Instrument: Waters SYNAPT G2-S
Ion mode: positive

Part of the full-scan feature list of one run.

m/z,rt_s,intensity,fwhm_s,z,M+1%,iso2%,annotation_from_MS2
453.173,153,4.2e3,20,-,-,-,
249.112,153,3.9e3,33,-,-,-,
295.152,153,3.5e3,29,-,-,-,
211.145,157,5.7e4,20,-,-,-,
237.074,157,5.5e4,17,-,-,-,
241.105,157,3.6e4,25,-,-,-,
374.085,157,3.5e4,17,1,15,-,
387.126,157,1.5e4,17,-,-,-,
289.088,157,5.4e3,17,-,-,-,
147.080,157,4.0e3,62,-,-,-,
235.170,161,7.1e4,13,1,17,-,
451.194,161,3.1e4,17,1,20,-,
177.128,161,2.2e4,13,-,-,-,
130.066,161,2.2e4,13,-,-,-,
429.212,161,1.6e4,29,1,26,-,
411.201,161,1.3e4,17,-,-,-,
176.071,161,1.1e4,29,-,-,-,
193.086,166,3.9e3,17,-,-,-,
344.207,169,2.0e4,29,1,18,-,
175.149,169,8.7e3,17,-,-,-,
167.071,169,8.5e3,20,-,-,-,
427.194,169,8.4e3,17,-,-,-,
315.125,169,4.9e3,12,-,-,-,
249.075,169,3.7e3,32,-,-,-,
293.149,169,3.6e3,29,-,-,-,
279.132,174,7.4e4,20,-,-,-,
257.150,174,3.8e4,12,-,-,-,
399.127,174,3.8e4,16,1,17,-,
239.090,174,3.0e4,16,-,-,-,
208.095,174,2.7e4,24,-,-,-,
223.095,174,1.5e4,20,-,-,-,
221.079,174,1.1e4,16,-,-,-,
316.212,174,9.9e3,20,-,-,-,
227.126,174,9.3e3,24,-,-,-,
471.221,174,9.1e3,16,-,-,-,
265.105,174,6.6e3,24,-,-,-,
305.111,174,5.7e3,24,-,-,-,
207.101,174,5.5e3,37,-,-,-,
307.116,174,3.8e3,53,-,-,-,
359.131,174,3.7e3,29,-,-,-,
217.160,178,1.2e4,20,-,-,-,
230.077,178,7.2e3,25,-,-,-,
311.184,178,7.1e3,12,-,-,-,
120.082,178,6.9e3,24,-,-,-,
453.209,178,6.2e3,66,-,-,-,
302.142,178,5.4e3,17,-,-,-,
209.080,178,5.2e3,17,-,-,-,
381.116,178,4.9e3,17,-,-,-,
469.168,178,4.2e3,25,-,-,-,
467.155,178,3.6e3,17,-,-,-,
345.152,181,1.4e4,15,-,-,-,
304.155,181,8.0e3,24,-,-,-,
405.116,181,3.7e3,20,-,-,-,
272.187,186,2.1e5,15,1,13,-,
191.071,186,5.7e4,25,-,-,-,
330.228,186,4.7e4,17,1,17,-,
291.132,186,2.0e4,17,1,13,14,
213.113,186,1.9e4,25,-,-,-,
463.158,186,1.5e4,29,1,25,-,
269.150,186,7.0e3,12,-,-,-,
407.131,186,6.1e3,29,1,24,-,
427.158,186,5.8e3,41,-,-,-,
163.076,186,5.7e3,20,-,-,-,
287.126,186,5.2e3,17,-,-,-,
235.095,186,3.4e3,20,-,-,-,
284.186,190,1.2e5,17,1,15,-,
449.179,190,1.7e4,17,-,-,-,
235.058,190,1.1e4,13,-,-,-,
225.111,190,9.0e3,29,-,-,-,
327.105,190,5.1e3,25,-,-,-,
387.162,190,5.0e3,21,-,-,-,
316.154,190,3.5e3,25,-,-,-,
385.147,194,7.0e4,17,1,17,-,
209.116,194,1.1e4,17,-,-,-,
473.200,194,9.0e3,24,-,-,-,
287.147,194,7.5e3,20,-,-,-,
454.209,194,5.4e3,21,-,-,-,
295.095,194,4.4e3,24,-,-,-,
345.153,198,9.1e4,17,1,13,3,
346.223,198,1.3e4,17,-,-,-,
277.106,198,4.2e3,25,-,-,-,
409.184,198,4.1e3,24,-,-,-,
305.187,198,3.6e3,25,-,-,-,
221.079,203,3.6e4,12,1,10,-,
411.198,203,2.0e4,17,-,-,-,
462.233,203,1.9e4,12,1,21,-,
332.243,203,1.8e4,20,1,16,-,
181.087,203,1.6e4,33,-,-,-,
237.043,203,1.4e4,15,-,-,-,
135.081,203,8.9e3,15,-,-,-,
243.062,203,6.9e3,20,-,-,-,
239.126,203,4.0e3,29,-,-,-,
203.070,203,3.8e3,24,-,-,-,
177.164,203,3.4e3,25,-,-,-,
367.137,206,9.9e3,17,1,15,-,
305.136,206,8.0e3,20,-,-,-,
316.212,206,3.5e3,12,-,-,-,
344.243,210,2.0e4,12,-,-,-,
359.131,210,1.6e4,15,-,-,-,
115.055,210,1.6e4,15,-,-,-,
302.196,210,1.3e4,15,-,-,-,
349.090,210,1.2e4,12,-,-,-,
358.223,210,6.2e3,49,-,-,-,
365.120,210,4.4e3,20,-,-,-,
230.074,215,1.2e5,13,-,-,-,C14H13ClN+
483.147,215,6.7e4,17,1,21,-,
232.071,215,3.7e4,17,-,-,-,
307.116,215,1.0e4,20,-,-,-,
471.219,215,4.0e3,28,1,26,-,
231.101,215,3.4e3,17,-,-,-,
383.131,218,1.4e5,17,1,15,-,
130.066,218,2.2e4,17,-,-,-,
207.100,218,1.1e4,17,-,-,-,
481.131,218,7.4e3,25,1,27,-,
295.188,223,5.6e3,28,-,-,-,
118.066,223,5.2e3,17,-,-,-,
497.126,223,4.5e3,25,-,-,-,
425.178,227,1.7e4,25,-,-,-,
425.144,227,7.3e3,20,-,-,-,
191.144,227,5.3e3,28,-,-,-,
217.032,227,4.2e3,17,-,-,-,
423.127,227,3.6e3,32,-,-,-,
421.146,227,3.4e3,28,-,-,-,
185.116,231,7.4e3,20,-,-,-,
251.126,231,6.1e3,20,1,20,-,
351.142,235,4.7e3,20,-,-,-,
471.184,235,4.7e3,17,-,-,-,
274.201,238,2.2e4,20,-,-,-,
451.194,238,1.4e4,15,1,25,-,
265.105,238,9.9e3,24,1,13,-,
333.131,238,6.4e3,40,-,-,-,
454.207,238,5.9e3,20,-,-,-,
230.074,243,3.1e5,13,-,-,-,C14H13ClN+
232.071,243,8.4e4,13,-,-,-,
139.007,243,6.6e3,25,-,-,-,
409.147,243,6.1e3,17,1,21,-,
397.147,243,3.8e3,32,-,-,-,
353.160,247,3.6e3,25,-,-,-,
293.147,252,1.4e6,13,1,12,1,
369.152,252,1.2e6,12,1,15,2,C16H26NaO8+
271.166,252,4.1e5,13,-,-,-,
731.279,252,1.5e5,32,1,29,-,
130.051,252,7.5e4,13,-,-,-,
311.149,252,6.0e4,12,-,-,-,
254.139,252,5.0e4,20,-,-,-,
125.097,252,3.7e4,17,-,-,-,
135.118,252,1.8e4,12,-,-,-,
193.121,252,1.7e4,12,-,-,-,
265.143,252,1.7e4,17,-,-,-,
107.086,252,1.3e4,24,-,-,-,
253.155,252,1.2e4,33,-,-,-,
247.133,252,8.9e3,37,-,-,-,
283.154,252,7.5e3,42,-,-,-,
400.082,252,7.2e3,20,-,-,-,
505.240,252,5.3e3,17,-,-,-,
385.146,252,5.3e3,17,-,-,-,
409.183,252,4.8e3,17,-,-,-,
329.159,252,4.5e3,33,-,-,-,
401.088,252,4.3e3,45,1,21,-,
118.066,252,3.4e3,22,-,-,-,
429.173,255,1.5e5,17,1,18,4,C18H30NaO10+
130.066,255,4.8e4,13,-,-,-,
315.130,255,1.9e4,13,-,-,-,
355.173,255,1.9e4,17,-,-,-,
286.201,255,1.7e4,17,1,17,-,
290.139,255,1.2e4,13,-,-,-,
265.123,255,9.5e3,13,-,-,-,
354.228,255,7.1e3,20,-,-,-,
267.121,255,6.0e3,20,-,-,-,
155.060,255,5.6e3,13,-,-,-,
149.133,255,4.1e3,20,-,-,-,
451.155,255,3.4e3,29,-,-,-,
223.074,260,8.6e3,15,-,-,-,
253.142,260,6.3e3,24,-,-,-,
193.063,263,4.1e4,17,2,17,-,
328.212,263,3.5e4,12,1,16,-,
385.120,263,2.8e4,17,1,16,-,
391.134,263,2.4e4,17,1,14,-,
184.057,263,1.8e4,17,-,-,-,
275.127,263,1.3e4,20,-,-,-,
153.128,263,1.2e4,37,-,-,-,
431.123,263,8.6e3,42,1,22,-,
269.135,263,7.8e3,20,-,-,-,
450.176,263,5.8e3,25,-,-,-,
310.087,263,4.6e3,33,-,-,-,
172.977,263,4.5e3,33,-,-,-,
445.149,263,4.3e3,37,-,-,-,
356.243,263,3.8e3,20,-,-,-,
231.138,263,3.6e3,29,-,-,-,
403.090,263,3.6e3,37,-,-,-,
301.162,263,3.6e3,33,-,-,-,
230.074,267,7.6e4,15,-,-,-,C14H13ClN+
232.071,267,2.2e4,15,-,-,-,
379.100,267,3.5e3,24,-,-,-,
330.228,272,1.1e5,13,-,-,-,
411.162,272,7.1e3,17,-,-,-,
235.133,272,5.0e3,20,-,-,-,
291.120,275,4.6e3,17,-,-,-,
452.192,280,1.3e4,13,-,-,-,
413.142,280,7.0e3,23,-,-,-,
193.121,280,5.3e3,17,-,-,-,
249.074,284,2.2e4,13,-,-,-,
121.065,284,5.9e3,17,-,-,-,
385.147,284,4.4e3,20,-,-,-,
537.230,284,3.4e3,17,-,-,-,
286.202,288,3.4e6,12,1,15,-,
249.110,288,1.6e4,12,-,-,-,
308.184,288,1.6e4,15,1,18,-,
501.100,288,1.4e4,15,1,26,-,
333.131,288,1.3e4,23,-,-,-,
125.097,288,3.6e3,15,-,-,-,
267.121,292,4.7e4,12,1,13,-,
303.087,292,4.1e4,12,1,16,-,
450.177,292,1.6e4,15,-,-,-,
449.179,292,9.2e3,17,-,-,-,
180.103,292,8.1e3,17,-,-,-,
325.069,292,6.0e3,12,-,-,-,
283.085,292,5.7e3,25,-,-,-,
431.188,292,3.7e3,17,-,-,-,
209.117,292,3.5e3,17,-,-,-,
330.228,300,5.7e4,12,-,-,-,
429.173,300,6.3e3,25,-,-,-,
363.105,304,7.1e3,20,-,-,-,
407.131,304,4.0e3,28,-,-,-,
288.217,308,4.3e4,16,1,15,-,
463.157,312,1.0e5,13,-,-,-,C21H28NaO10+
151.076,312,2.0e4,13,-,-,-,
230.073,312,8.0e3,16,-,-,-,
247.133,312,7.0e3,13,-,-,-,
265.143,312,4.7e3,16,-,-,-,
297.168,312,3.7e3,16,-,-,-,
485.140,312,3.7e3,28,-,-,-,
497.142,317,3.9e4,15,1,26,-,
281.118,317,1.2e4,12,-,-,-,
431.189,317,6.5e3,28,-,-,-,
321.111,317,5.4e3,12,-,-,-,
133.066,317,3.7e3,15,-,-,-,
170.061,320,5.8e4,12,-,-,-,
286.202,323,6.4e4,12,1,15,-,
328.213,328,1.6e4,28,-,-,-,
371.169,328,1.3e4,25,-,-,-,
341.121,328,5.3e3,36,-,-,-,
345.186,328,3.4e3,25,-,-,-,
452.192,332,8.6e3,32,-,-,-,
454.208,340,3.2e5,17,-,-,-,C22H32NO9+
271.206,340,1.3e4,24,-,-,-,
267.122,345,3.9e4,25,-,-,-,
341.121,345,1.4e4,16,-,-,-,
298.201,345,1.3e4,20,-,-,-,
369.152,345,1.3e4,20,-,-,-,
207.102,345,9.0e3,16,-,-,-,
249.112,345,7.2e3,20,-,-,-,
519.219,348,2.8e5,37,-,-,-,C25H36NaO10+
330.228,348,5.6e4,17,-,-,-,
331.228,348,5.2e4,37,1,22,-,
285.185,348,4.5e4,17,-,-,-,
365.193,348,2.1e4,20,-,-,-,
289.220,348,6.6e3,25,-,-,-,
385.146,348,5.9e3,38,-,-,-,
199.148,348,5.4e3,20,-,-,-,
463.157,348,5.2e3,25,-,-,-,
411.199,348,4.8e3,24,-,-,-,
159.117,348,4.3e3,87,-,-,-,
229.143,348,3.4e3,20,-,-,-,
469.204,352,3.5e4,20,-,-,-,
313.216,352,1.8e4,37,-,-,-,
295.206,352,1.5e4,29,-,-,-,
431.184,352,1.2e4,24,-,-,-,
311.146,352,5.3e3,41,-,-,-,
235.169,352,4.1e3,20,-,-,-,
269.136,352,4.0e3,24,-,-,-,
278.175,357,6.6e5,17,-,-,-,
454.207,357,2.5e5,17,-,-,-,
253.144,357,1.9e5,17,-,-,-,
314.223,357,1.8e5,17,-,-,-,
476.189,357,1.7e5,17,-,-,-,
435.199,357,4.5e4,17,1,24,-,
123.117,357,4.2e4,21,-,-,-,
275.126,357,1.9e4,21,-,-,-,
334.199,357,1.8e4,13,-,-,-,
151.112,357,1.5e4,17,-,-,-,
201.164,357,1.1e4,17,-,-,-,
456.228,357,9.3e3,21,-,-,-,
435.162,357,6.7e3,33,1,18,-,
169.123,357,6.5e3,33,-,-,-,
180.103,357,6.2e3,29,-,-,-,
310.202,360,3.4e6,17,1,17,-,C17H28NO4+
251.128,360,8.7e4,17,1,13,-,
308.186,360,2.1e4,13,1,17,-,
273.110,360,2.0e4,17,-,-,-,
332.184,360,1.8e4,22,-,-,-,
455.188,360,1.4e4,38,1,23,-,
501.230,360,1.0e4,21,-,-,-,
131.086,360,8.3e3,26,-,-,-,
144.102,360,5.5e3,21,-,-,-,
401.178,360,4.2e3,13,-,-,-,
427.157,360,3.8e3,37,-,-,-,
105.071,360,3.6e3,43,-,-,-,
300.217,365,1.1e6,13,1,15,2,C16H30NO4+
464.191,365,5.8e5,13,1,21,-,
565.261,365,1.1e5,42,1,27,-,C27H42NaO11+
563.246,365,5.6e4,25,-,-,-,
241.144,365,3.7e4,26,-,-,-,
486.173,365,3.5e4,24,-,-,-,
329.211,365,2.2e4,22,-,-,-,
145.065,365,2.1e4,17,-,-,-,
478.171,365,1.8e4,17,-,-,-,
282.112,365,1.3e4,17,-,-,-,
507.258,365,9.9e3,34,-,-,-,
489.248,365,8.4e3,34,-,-,-,
247.095,365,6.1e3,17,-,-,-,
365.232,365,5.2e3,33,-,-,-,
263.126,365,5.1e3,26,-,-,-,
471.220,365,4.2e3,41,-,-,-,
500.153,365,4.2e3,33,-,-,-,
322.199,365,4.0e3,24,-,-,-,
163.076,365,3.6e3,25,-,-,-,
291.120,369,1.8e4,17,-,-,-,
450.176,369,1.6e4,29,-,-,-,
449.178,369,1.3e4,17,-,-,-,
455.224,369,9.5e3,17,-,-,-,
318.210,369,7.0e3,16,-,-,-,
527.246,369,6.2e3,17,-,-,-,
187.148,369,4.2e3,17,-,-,-,
457.204,374,1.3e5,12,1,19,-,
411.162,374,4.5e4,16,1,19,-,
365.121,374,2.5e4,34,-,-,-,
398.254,374,1.3e4,16,-,-,-,
217.032,374,1.3e4,21,-,-,-,
235.132,374,1.2e4,21,-,-,-,
121.102,374,1.2e4,29,-,-,-,
281.173,374,1.1e4,16,-,-,-,
149.097,374,1.0e4,29,-,-,-,
223.170,374,9.0e3,12,-,-,-,
269.191,374,8.9e3,29,-,-,-,
297.168,374,7.8e3,24,-,-,-,
281.137,374,6.8e3,24,-,-,-,
237.110,374,6.5e3,17,-,-,-,
360.274,374,5.7e3,29,-,-,-,
205.159,374,5.7e3,26,-,-,-,
251.180,374,5.4e3,46,-,-,-,
508.153,374,5.3e3,24,-,-,-,
195.139,374,4.6e3,21,-,-,-,
145.102,374,4.5e3,53,-,-,-,
399.201,374,4.5e3,38,-,-,-,
479.188,374,3.9e3,50,-,-,-,
167.107,374,3.7e3,33,-,-,-,
293.189,374,3.4e3,29,-,-,-,
367.137,378,1.6e5,12,1,16,-,
288.160,378,1.2e5,21,1,16,-,C17H22NO3+
201.055,378,7.4e4,12,-,-,-,
358.259,378,4.6e4,26,-,-,-,
493.168,378,3.0e4,12,-,-,-,
199.022,378,2.6e4,26,-,-,-,
490.265,378,2.2e4,17,1,26,-,
505.240,378,2.2e4,17,1,26,-,
310.142,378,2.0e4,21,-,-,-,
289.219,378,1.8e4,24,-,-,-,
435.199,378,1.7e4,17,-,-,-,
271.206,378,1.6e4,17,-,-,-,
253.196,378,1.5e4,21,-,-,-,
491.152,378,1.4e4,17,-,-,-,
290.143,378,1.2e4,38,-,-,-,
461.179,378,1.0e4,21,-,-,-,
203.071,378,9.2e3,38,-,-,-,
535.250,378,8.6e3,21,-,-,-,
191.106,378,7.5e3,26,-,-,-,
285.183,378,7.2e3,33,-,-,-,
465.248,378,6.8e3,21,-,-,-,
115.055,378,6.3e3,29,-,-,-,
409.147,378,5.6e3,33,-,-,-,
172.976,378,5.2e3,55,-,-,-,
395.169,378,5.1e3,21,-,-,-,
383.168,378,4.2e3,29,-,-,-,
395.241,378,4.2e3,21,-,-,-,
133.102,378,4.1e3,75,-,-,-,
433.185,378,3.7e3,29,-,-,-,
354.101,381,1.8e5,16,-,-,-,C16H20NO6S+
274.144,381,8.9e4,24,-,-,-,
336.218,381,3.9e4,17,-,-,-,
327.145,381,1.6e4,16,-,-,-,
300.159,381,1.6e4,21,-,-,-,
278.176,381,1.5e4,29,-,-,-,
123.118,381,1.1e4,16,-,-,-,
389.120,381,8.3e3,16,-,-,-,
267.122,381,7.3e3,38,-,-,-,
189.055,381,6.1e3,29,-,-,-,
319.152,381,4.1e3,41,-,-,-,
279.157,381,3.8e3,58,-,-,-,
321.168,381,3.8e3,53,-,-,-,
521.235,381,3.5e3,33,-,-,-,
401.214,381,3.4e3,12,-,-,-,
356.244,386,1.6e5,22,1,19,-,
287.201,386,4.4e4,17,-,-,-,
503.225,386,3.4e4,24,-,-,-,
344.243,386,3.4e4,17,-,-,-,
476.192,386,2.9e4,26,-,-,-,
351.142,386,1.3e4,17,-,-,-,
413.178,386,1.2e4,38,1,24,-,
293.137,386,1.1e4,17,1,17,-,
